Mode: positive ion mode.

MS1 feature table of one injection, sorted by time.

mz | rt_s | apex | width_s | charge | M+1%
340.009 | 101 | 5.6e5 | 13 | - | -
309.148 | 101 | 5.0e5 | 19 | - | -
416.158 | 101 | 4.7e5 | 16 | - | -
504.077 | 104 | 1.1e6 | 13 | - | -
434.118 | 104 | 7.6e5 | 16 | - | -
210.060 | 104 | 3.6e5 | 19 | - | -
443.104 | 108 | 8.1e5 | 19 | - | -
340.106 | 108 | 7.2e5 | 19 | - | -
227.983 | 108 | 6.8e5 | 16 | - | -
685.184 | 108 | 5.9e5 | 25 | - | -
444.102 | 108 | 4.1e5 | 19 | - | -
145.533 | 111 | 1.1e6 | 28 | - | -
307.083 | 111 | 7.5e5 | 16 | - | -
221.066 | 111 | 4.4e5 | 19 | - | -
229.974 | 114 | 1.2e6 | 13 | - | -
160.981 | 114 | 1.0e6 | 9 | - | -
256.103 | 114 | 9.5e5 | 19 | - | -
320.974 | 114 | 8.3e5 | 9 | - | -
321.955 | 114 | 7.1e5 | 9 | - | -
326.965 | 114 | 6.5e5 | 19 | - | -
291.020 | 114 | 4.9e5 | 19 | - | -
244.034 | 114 | 4.8e5 | 19 | - | -
505.033 | 114 | 4.8e5 | 16 | - | -
294.012 | 114 | 4.5e5 | 22 | - | -
146.506 | 114 | 1.9e5 | 16 | - | -
447.347 | 117 | 1.2e6 | 16 | - | -
664.117 | 117 | 1.1e6 | 13 | - | -
473.072 | 117 | 6.9e5 | 16 | - | -
333.063 | 120 | 5.0e5 | 13 | - | -
199.029 | 120 | 4.2e5 | 28 | - | -
237.087 | 120 | 3.0e5 | 13 | - | -
204.992 | 120 | 2.0e5 | 25 | - | -
145.530 | 123 | 1.1e6 | 25 | - | -
247.967 | 123 | 1.0e6 | 13 | - | -
275.980 | 123 | 5.6e5 | 16 | - | -
292.965 | 123 | 5.4e5 | 16 | - | -
182.985 | 123 | 5.3e5 | 38 | - | -
360.150 | 123 | 3.3e5 | 28 | - | -
158.961 | 123 | 3.3e5 | 28 | - | -
368.003 | 123 | 2.6e5 | 22 | - | -
324.014 | 123 | 2.3e5 | 19 | - | -
154.990 | 123 | 1.6e5 | 63 | - | -
368.004 | 127 | 1.2e6 | 25 | - | -
277.980 | 127 | 1.0e6 | 25 | - | -
145.529 | 127 | 9.8e5 | 25 | - | -
315.050 | 127 | 9.4e5 | 16 | - | -
369.012 | 127 | 6.5e5 | 19 | - | -
230.982 | 127 | 5.8e5 | 22 | - | -
246.019 | 127 | 5.6e5 | 28 | - | -
306.997 | 127 | 4.4e5 | 22 | - | -
279.976 | 127 | 4.2e5 | 28 | - | -
223.988 | 127 | 4.1e5 | 16 | - | -
228.986 | 127 | 3.8e5 | 19 | - | -
228.967 | 127 | 3.7e5 | 28 | - | -
227.979 | 127 | 3.7e5 | 13 | - | -
371.012 | 127 | 3.6e5 | 16 | - | -
204.967 | 127 | 3.5e5 | 28 | - | -
186.981 | 127 | 3.4e5 | 44 | - | -
397.191 | 127 | 2.9e5 | 19 | - | -
195.993 | 127 | 2.5e5 | 38 | - | -
270.978 | 127 | 2.2e5 | 19 | - | -
272.977 | 127 | 2.1e5 | 16 | - | -
186.956 | 130 | 1.0e6 | 32 | 1 | 20
277.965 | 130 | 1.0e6 | 19 | - | -
311.923 | 130 | 8.6e5 | 13 | - | -
283.928 | 130 | 8.3e5 | 13 | - | -
264.933 | 130 | 7.3e5 | 19 | - | -
199.987 | 130 | 6.9e5 | 13 | - | -
225.987 | 130 | 5.1e5 | 32 | - | -
339.050 | 130 | 4.9e5 | 22 | - | -
158.961 | 130 | 4.6e5 | 16 | - | -
231.975 | 130 | 4.6e5 | 25 | - | -
235.980 | 130 | 3.9e5 | 13 | - | -
217.003 | 130 | 3.7e5 | 19 | - | -
301.939 | 130 | 3.4e5 | 25 | - | -
158.003 | 130 | 3.4e5 | 38 | - | -
181.988 | 130 | 2.7e5 | 16 | - | -
268.139 | 130 | 2.7e5 | 19 | - | -
461.363 | 130 | 2.4e5 | 28 | - | -
219.026 | 130 | 2.1e5 | 32 | - | -
171.993 | 130 | 1.9e5 | 41 | - | -
209.659 | 130 | 1.6e5 | 19 | - | -
182.985 | 133 | 1.2e6 | 22 | 1 | 22
324.955 | 133 | 6.1e5 | 22 | - | -
169.977 | 133 | 6.0e5 | 19 | - | -
279.988 | 133 | 5.7e5 | 25 | - | -
280.995 | 133 | 4.7e5 | 22 | - | -
226.012 | 133 | 4.4e5 | 22 | - | -
224.011 | 133 | 3.7e5 | 25 | - | -
199.996 | 133 | 2.3e5 | 25 | - | -
300.289 | 133 | 1.7e5 | 28 | - | -
249.977 | 133 | 1.3e5 | 16 | - | -
308.960 | 136 | 1.0e6 | 13 | - | -
397.088 | 136 | 1.0e6 | 13 | - | -
169.977 | 136 | 7.1e5 | 35 | - | -
352.009 | 136 | 6.3e5 | 13 | - | -
323.977 | 136 | 4.8e5 | 16 | - | -
297.040 | 136 | 4.2e5 | 13 | - | -
145.524 | 139 | 9.8e5 | 22 | - | -
226.092 | 139 | 5.7e5 | 22 | - | -
207.985 | 139 | 5.7e5 | 13 | - | -
314.916 | 139 | 5.4e5 | 16 | - | -
214.003 | 139 | 4.5e5 | 38 | - | -
158.002 | 139 | 4.2e5 | 13 | - | -
266.244 | 139 | 4.0e5 | 22 | - | -
255.232 | 139 | 2.9e5 | 69 | - | -
303.004 | 142 | 1.2e6 | 16 | - | -
357.965 | 142 | 1.1e6 | 16 | - | -
270.155 | 142 | 8.3e5 | 13 | - | -
169.977 | 142 | 7.2e5 | 32 | - | -
275.110 | 142 | 6.9e5 | 19 | - | -
225.987 | 142 | 5.6e5 | 19 | - | -
304.892 | 142 | 5.4e5 | 19 | - | -
224.012 | 142 | 5.0e5 | 38 | - | -
158.003 | 142 | 4.6e5 | 47 | - | -
208.082 | 142 | 3.3e5 | 16 | - | -
202.951 | 142 | 3.0e5 | 22 | - | -
286.921 | 142 | 2.8e5 | 22 | - | -
180.990 | 142 | 2.5e5 | 38 | - | -
237.938 | 142 | 2.4e5 | 25 | - | -
304.932 | 145 | 1.0e6 | 13 | - | -
279.159 | 145 | 9.3e5 | 44 | 1 | 18
303.884 | 145 | 8.3e5 | 16 | - | -
235.980 | 145 | 7.2e5 | 19 | - | -
217.003 | 145 | 6.0e5 | 35 | - | -
204.967 | 145 | 6.0e5 | 22 | - | -
234.943 | 145 | 5.3e5 | 28 | - | -
309.937 | 145 | 4.0e5 | 19 | - | -
280.962 | 149 | 1.0e6 | 13 | - | -
289.032 | 149 | 8.5e5 | 9 | - | -
318.040 | 149 | 4.7e5 | 13 | - | -
214.090 | 149 | 3.5e5 | 57 | - | -
392.288 | 149 | 2.3e5 | 35 | - | -
304.175 | 149 | 2.2e5 | 25 | - | -
282.155 | 152 | 1.0e6 | 16 | - | -
145.522 | 152 | 9.8e5 | 16 | - | -
239.935 | 152 | 4.9e5 | 13 | - | -
293.016 | 152 | 4.9e5 | 16 | - | -
209.659 | 152 | 2.3e5 | 139 | - | -
421.900 | 155 | 1.2e6 | 19 | - | -
242.982 | 155 | 1.2e6 | 16 | - | -
145.522 | 155 | 1.0e6 | 16 | - | -
286.972 | 155 | 8.9e5 | 9 | - | -
385.957 | 155 | 8.8e5 | 13 | - | -
335.986 | 155 | 6.9e5 | 13 | - | -
379.967 | 155 | 6.1e5 | 13 | - | -
193.033 | 155 | 4.7e5 | 13 | - | -
289.980 | 155 | 3.7e5 | 25 | - | -
289.956 | 155 | 3.4e5 | 38 | - | -
166.491 | 155 | 2.8e5 | 25 | - | -
145.976 | 155 | 2.0e5 | 28 | - | -
287.980 | 158 | 1.2e6 | 35 | - | -
409.019 | 158 | 1.1e6 | 13 | - | -
359.944 | 158 | 7.1e5 | 32 | - | -
307.083 | 158 | 6.6e5 | 35 | - | -
369.929 | 158 | 6.4e5 | 13 | - | -
226.012 | 158 | 5.2e5 | 35 | - | -
440.981 | 158 | 5.1e5 | 13 | - | -
536.890 | 158 | 3.3e5 | 19 | - | -
321.998 | 158 | 2.3e5 | 25 | - | -
175.024 | 161 | 5.0e5 | 19 | - | -
120.081 | 161 | 3.9e5 | 13 | - | -
240.071 | 161 | 2.8e5 | 38 | - | -
183.988 | 161 | 2.4e5 | 38 | - | -
357.056 | 164 | 1.0e6 | 13 | - | -
244.962 | 164 | 9.8e5 | 13 | - | -
186.954 | 164 | 9.3e5 | 22 | - | -
182.983 | 164 | 9.2e5 | 22 | - | -
346.150 | 164 | 7.5e5 | 13 | - | -
580.013 | 164 | 6.0e5 | 13 | - | -
207.005 | 164 | 5.6e5 | 9 | - | -
294.944 | 164 | 4.6e5 | 19 | - | -
186.058 | 164 | 3.8e5 | 95 | - | -
243.025 | 164 | 3.0e5 | 16 | - | -
181.988 | 164 | 2.7e5 | 41 | - | -
175.023 | 164 | 2.4e5 | 16 | - | -
595.104 | 167 | 8.2e5 | 13 | - | -
225.016 | 167 | 7.9e5 | 16 | - | -
521.067 | 167 | 6.9e5 | 13 | - | -
505.976 | 167 | 6.2e5 | 16 | - | -
349.957 | 167 | 6.1e5 | 13 | - | -
184.961 | 167 | 5.8e5 | 25 | - | -
433.051 | 167 | 5.0e5 | 16 | - | -
355.983 | 167 | 4.7e5 | 16 | - | -
167.537 | 167 | 4.5e5 | 13 | - | -
453.064 | 167 | 3.4e5 | 13 | - | -
240.990 | 167 | 2.9e5 | 16 | - | -
176.013 | 167 | 2.5e5 | 16 | - | -
195.993 | 167 | 2.3e5 | 19 | - | -
247.970 | 167 | 1.6e5 | 16 | - | -
244.962 | 171 | 1.3e6 | 9 | - | -
264.933 | 171 | 1.0e6 | 13 | - | -
417.126 | 171 | 6.0e5 | 16 | - | -
359.014 | 171 | 5.2e5 | 13 | - | -
277.965 | 174 | 1.1e6 | 16 | - | -
186.981 | 174 | 7.2e5 | 28 | - | -
283.019 | 174 | 6.1e5 | 28 | - | -
169.977 | 174 | 6.1e5 | 41 | - | -
307.169 | 174 | 5.8e5 | 19 | - | -
354.975 | 174 | 4.2e5 | 16 | - | -
231.026 | 174 | 3.8e5 | 16 | - | -
184.961 | 174 | 3.4e5 | 28 | - | -
257.968 | 174 | 2.9e5 | 19 | - | -
292.955 | 174 | 2.7e5 | 13 | - | -
199.996 | 174 | 2.4e5 | 41 | - | -
173.030 | 174 | 1.9e5 | 32 | - | -
185.989 | 174 | 1.6e5 | 32 | - | -
314.916 | 177 | 8.9e5 | 16 | - | -
145.515 | 177 | 8.9e5 | 19 | - | -
217.003 | 177 | 4.4e5 | 38 | - | -
330.991 | 177 | 3.6e5 | 28 | - | -
279.988 | 177 | 3.6e5 | 41 | - | -
180.990 | 177 | 2.7e5 | 35 | - | -
301.141 | 177 | 2.6e5 | 44 | - | -
249.970 | 177 | 1.8e5 | 35 | - | -
309.962 | 177 | 1.7e5 | 16 | - | -
248.061 | 180 | 1.3e6 | 13 | - | -
491.996 | 180 | 1.1e6 | 19 | - | -
247.054 | 180 | 7.9e5 | 13 | - | -
320.134 | 180 | 7.1e5 | 13 | - | -
200.972 | 180 | 2.6e5 | 47 | - | -
269.211 | 180 | 2.3e5 | 32 | - | -
145.514 | 183 | 1.0e6 | 13 | - | -
210.061 | 183 | 1.0e6 | 13 | - | -
334.150 | 183 | 5.6e5 | 13 | - | -
302.063 | 183 | 5.2e5 | 19 | - | -
239.225 | 183 | 5.2e5 | 9 | - | -
421.322 | 183 | 3.8e5 | 35 | - | -
209.661 | 183 | 3.6e5 | 117 | - | -
272.258 | 183 | 2.6e5 | 66 | - | -
284.053 | 183 | 2.5e5 | 13 | - | -
448.350 | 186 | 1.2e6 | 41 | - | -
215.016 | 186 | 7.7e5 | 32 | - | -
215.983 | 186 | 7.7e5 | 9 | - | -
219.951 | 186 | 7.4e5 | 13 | - | -
267.936 | 186 | 7.0e5 | 13 | - | -
215.980 | 186 | 5.0e5 | 19 | - | -
193.034 | 186 | 4.0e5 | 16 | - | -
269.247 | 186 | 3.7e5 | 25 | - | -
227.200 | 186 | 3.7e5 | 117 | - | -
356.134 | 186 | 3.1e5 | 16 | - | -
312.829 | 186 | 2.5e5 | 13 | - | -
278.949 | 186 | 2.4e5 | 16 | - | -
255.195 | 186 | 2.2e5 | 41 | - | -
236.957 | 186 | 2.2e5 | 32 | - | -
207.159 | 186 | 1.4e5 | 13 | - | -
213.983 | 190 | 1.2e6 | 16 | - | -
172.956 | 190 | 7.7e5 | 16 | - | -
379.985 | 190 | 7.1e5 | 13 | - | -
281.922 | 190 | 5.8e5 | 13 | - | -
461.363 | 190 | 5.0e5 | 321 | - | -
377.988 | 190 | 4.3e5 | 13 | - | -
278.063 | 190 | 3.7e5 | 19 | - | -
213.982 | 190 | 3.4e5 | 19 | - | -
237.185 | 190 | 2.4e5 | 54 | - | -
355.910 | 190 | 2.4e5 | 13 | - | -
145.513 | 190 | 1.9e5 | 19 | - | -
145.512 | 193 | 1.2e6 | 16 | - | -
279.159 | 193 | 1.0e6 | 22 | - | -
400.066 | 193 | 7.9e5 | 13 | - | -
255.232 | 193 | 6.5e5 | 35 | - | -
235.980 | 193 | 6.3e5 | 41 | - | -
283.263 | 193 | 6.1e5 | 44 | - | -
113.992 | 193 | 5.0e5 | 19 | - | -
203.053 | 193 | 3.2e5 | 79 | - | -
198.097 | 193 | 2.9e5 | 35 | - | -
225.996 | 193 | 2.7e5 | 47 | - | -
217.979 | 193 | 2.7e5 | 19 | - | -
311.294 | 193 | 2.1e5 | 38 | - | -
197.992 | 193 | 2.0e5 | 38 | - | -
269.993 | 193 | 2.0e5 | 32 | - | -
304.931 | 196 | 9.9e5 | 13 | - | -
239.225 | 196 | 4.9e5 | 16 | - | -
293.855 | 196 | 4.5e5 | 22 | - | -
309.937 | 196 | 4.5e5 | 13 | - | -
300.290 | 196 | 4.4e5 | 63 | - | -
195.993 | 196 | 3.9e5 | 28 | - | -
257.967 | 196 | 3.9e5 | 22 | - | -
214.003 | 196 | 3.6e5 | 25 | - | -
228.007 | 196 | 3.3e5 | 22 | - | -
234.956 | 196 | 3.1e5 | 101 | - | -
243.195 | 196 | 2.2e5 | 32 | - | -
252.954 | 196 | 2.0e5 | 32 | - | -
228.986 | 199 | 9.7e5 | 38 | - | -
226.012 | 199 | 8.6e5 | 19 | - | -
333.962 | 199 | 4.6e5 | 35 | - | -
224.012 | 199 | 4.4e5 | 16 | - | -
200.972 | 199 | 2.9e5 | 44 | - | -
228.991 | 199 | 2.8e5 | 19 | - | -
241.222 | 199 | 2.5e5 | 22 | - | -
297.315 | 199 | 2.3e5 | 69 | - | -
187.959 | 199 | 2.2e5 | 22 | - | -
275.978 | 199 | 2.0e5 | 19 | - | -
241.884 | 199 | 2.0e5 | 19 | - | -
278.949 | 202 | 1.1e6 | 16 | - | -
225.987 | 202 | 9.5e5 | 25 | - | -
270.155 | 202 | 7.8e5 | 13 | - | -
204.967 | 202 | 7.4e5 | 13 | - | -
241.216 | 202 | 5.5e5 | 38 | - | -
286.921 | 202 | 5.3e5 | 25 | - | -
392.288 | 202 | 4.6e5 | 104 | - | -
209.981 | 202 | 4.6e5 | 22 | - | -
271.964 | 202 | 4.5e5 | 28 | - | -
214.090 | 202 | 4.3e5 | 38 | - | -
270.977 | 202 | 4.1e5 | 13 | - | -
272.258 | 202 | 4.1e5 | 16 | - | -
269.247 | 202 | 4.0e5 | 47 | - | -
352.045 | 202 | 3.3e5 | 16 | - | -
328.139 | 202 | 3.2e5 | 25 | - | -
286.274 | 202 | 3.0e5 | 38 | - | -
225.996 | 202 | 2.6e5 | 25 | - | -
252.962 | 202 | 2.5e5 | 22 | - | -
283.910 | 202 | 2.4e5 | 19 | - | -
232.980 | 202 | 2.3e5 | 16 | - | -
171.993 | 202 | 2.3e5 | 32 | - | -
201.983 | 202 | 2.2e5 | 22 | - | -
197.992 | 202 | 2.1e5 | 16 | - | -
243.978 | 202 | 1.8e5 | 22 | - | -
234.952 | 202 | 1.6e5 | 16 | - | -
292.954 | 202 | 1.5e5 | 22 | - | -
224.996 | 205 | 1.1e6 | 19 | - | -
186.981 | 205 | 8.8e5 | 19 | - | -
217.003 | 205 | 6.5e5 | 25 | - | -
257.968 | 205 | 5.4e5 | 16 | - | -
304.891 | 205 | 5.1e5 | 16 | - | -
199.997 | 205 | 5.1e5 | 28 | - | -
268.006 | 205 | 4.2e5 | 22 | - | -
249.996 | 205 | 3.7e5 | 22 | - | -
334.916 | 205 | 3.3e5 | 88 | - | -
242.024 | 205 | 3.2e5 | 16 | - | -
195.993 | 205 | 3.2e5 | 35 | - | -
393.220 | 205 | 2.9e5 | 19 | - | -
181.988 | 205 | 2.5e5 | 69 | - | -
425.222 | 205 | 2.4e5 | 19 | - | -
202.077 | 205 | 2.2e5 | 32 | - | -
280.962 | 205 | 2.1e5 | 16 | - | -
154.990 | 205 | 1.5e5 | 16 | - | -
269.993 | 208 | 1.2e6 | 22 | - | -
279.159 | 208 | 1.2e6 | 16 | - | -
169.977 | 208 | 8.6e5 | 57 | - | -
303.884 | 208 | 8.3e5 | 22 | - | -
383.177 | 208 | 7.4e5 | 22 | - | -
224.012 | 208 | 6.6e5 | 32 | - | -
226.012 | 208 | 6.5e5 | 19 | - | -
296.960 | 208 | 5.4e5 | 22 | - | -
158.961 | 208 | 5.4e5 | 72 | - | -
186.058 | 208 | 4.7e5 | 25 | - | -
368.047 | 208 | 4.4e5 | 13 | - | -
237.939 | 208 | 4.2e5 | 16 | - | -
180.990 | 208 | 4.1e5 | 22 | - | -
232.967 | 208 | 3.8e5 | 19 | - | -
296.905 | 208 | 3.4e5 | 16 | - | -
228.992 | 208 | 2.8e5 | 16 | - | -
204.087 | 208 | 2.3e5 | 19 | - | -
256.235 | 208 | 2.3e5 | 28 | - | -
253.216 | 208 | 2.3e5 | 47 | - | -
204.008 | 208 | 1.5e5 | 38 | - | -
278.949 | 212 | 1.2e6 | 19 | - | -
341.934 | 212 | 9.0e5 | 19 | - | -
235.980 | 212 | 8.0e5 | 22 | - | -
226.996 | 212 | 7.5e5 | 19 | - | -
204.967 | 212 | 6.9e5 | 76 | - | -
113.992 | 212 | 5.9e5 | 22 | - | -
158.003 | 212 | 5.3e5 | 22 | - | -
666.245 | 212 | 4.3e5 | 22 | - | -
200.991 | 212 | 3.5e5 | 22 | - | -
274.972 | 212 | 3.4e5 | 13 | - | -
202.951 | 212 | 3.2e5 | 19 | - | -
285.962 | 212 | 2.9e5 | 38 | - | -
345.894 | 212 | 2.8e5 | 35 | - | -
227.984 | 212 | 2.5e5 | 16 | - | -
195.912 | 212 | 2.4e5 | 47 | - | -
265.933 | 212 | 2.0e5 | 25 | - | -
145.507 | 215 | 9.6e5 | 28 | - | -
204.966 | 215 | 6.4e5 | 28 | - | -
421.322 | 215 | 3.4e5 | 129 | - | -
201.974 | 215 | 2.6e5 | 47 | - | -
267.144 | 215 | 2.0e5 | 22 | - | -
173.030 | 215 | 1.7e5 | 32 | - | -
199.975 | 218 | 4.6e5 | 28 | - | -
374.897 | 218 | 2.5e5 | 19 | - | -
251.185 | 218 | 2.3e5 | 72 | - | -
203.139 | 221 | 8.0e5 | 19 | - | -
255.232 | 221 | 7.7e5 | 32 | - | -
253.929 | 221 | 5.6e5 | 25 | - | -
261.963 | 221 | 4.2e5 | 13 | - | -
203.971 | 221 | 3.1e5 | 22 | - | -
213.185 | 221 | 2.3e5 | 32 | - | -
199.975 | 224 | 1.0e6 | 16 | - | -
203.971 | 224 | 8.1e5 | 22 | - | -
243.002 | 224 | 5.5e5 | 22 | - | -
283.263 | 224 | 5.4e5 | 28 | - | -
241.002 | 224 | 5.3e5 | 13 | - | -
203.946 | 224 | 5.0e5 | 19 | - | -
271.939 | 224 | 4.3e5 | 25 | - | -
354.916 | 224 | 3.3e5 | 13 | - | -
223.064 | 224 | 3.0e5 | 85 | - | -
207.159 | 224 | 2.9e5 | 32 | - | -
331.029 | 224 | 2.9e5 | 41 | - | -
271.227 | 224 | 2.6e5 | 91 | - | -
